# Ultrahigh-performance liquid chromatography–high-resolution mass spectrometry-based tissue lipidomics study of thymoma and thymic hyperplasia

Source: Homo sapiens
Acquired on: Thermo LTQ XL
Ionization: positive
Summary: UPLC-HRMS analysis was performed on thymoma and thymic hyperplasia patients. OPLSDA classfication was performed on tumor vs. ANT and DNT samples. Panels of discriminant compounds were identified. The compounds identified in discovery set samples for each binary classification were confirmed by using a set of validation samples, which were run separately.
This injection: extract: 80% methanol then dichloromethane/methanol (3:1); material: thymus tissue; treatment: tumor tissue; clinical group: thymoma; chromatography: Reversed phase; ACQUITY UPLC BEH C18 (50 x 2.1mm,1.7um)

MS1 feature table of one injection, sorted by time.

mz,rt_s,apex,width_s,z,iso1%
791.597,390,2.8e4,4,-,-
732.484,390,2.6e4,6,-,-
703.689,390,2.5e4,4,-,-
709.546,390,2.0e4,10,-,-
732.444,390,2.0e4,6,-,-
766.541,390,1.4e4,10,-,-
703.714,390,1.3e4,9,-,-
703.703,390,1.2e4,7,-,-
782.740,390,1.0e4,6,-,-
122.096,390,1.0e4,11,-,-
848.525,390,9.6e3,6,-,-
780.590,391,6.2e4,10,1,53
703.639,391,4.2e4,10,-,-
703.698,391,2.1e4,9,-,-
776.580,391,1.8e4,18,-,-
703.625,392,3.9e4,9,1,46
755.607,392,2.2e4,18,1,57
782.069,392,1.3e4,4,-,-
116.143,392,9.8e3,8,-,-
703.738,393,1.6e4,4,-,-
704.514,393,1.6e4,11,-,-
782.521,394,4.4e4,19,-,-
930.606,394,1.8e4,10,1,63
122.125,394,1.4e4,19,-,-
182.577,394,9.9e3,9,-,-
184.170,394,9.3e3,11,-,-
758.684,394,3.9e4,4,-,-
778.044,394,2.1e4,8,2,54
862.625,394,1.7e4,18,-,-
685.565,394,1.4e4,6,-,-
837.618,394,1.4e4,8,-,-
758.760,395,2.6e4,18,-,-
793.574,395,2.1e4,16,-,-
760.746,395,1.2e4,8,-,-
200.065,395,1.2e4,17,-,-
125.986,395,1.0e4,13,-,-
283.645,395,9.2e3,9,-,-
758.699,396,6.3e4,12,1,44
758.448,396,6.3e4,11,1,46
758.411,396,4.5e4,14,1,50
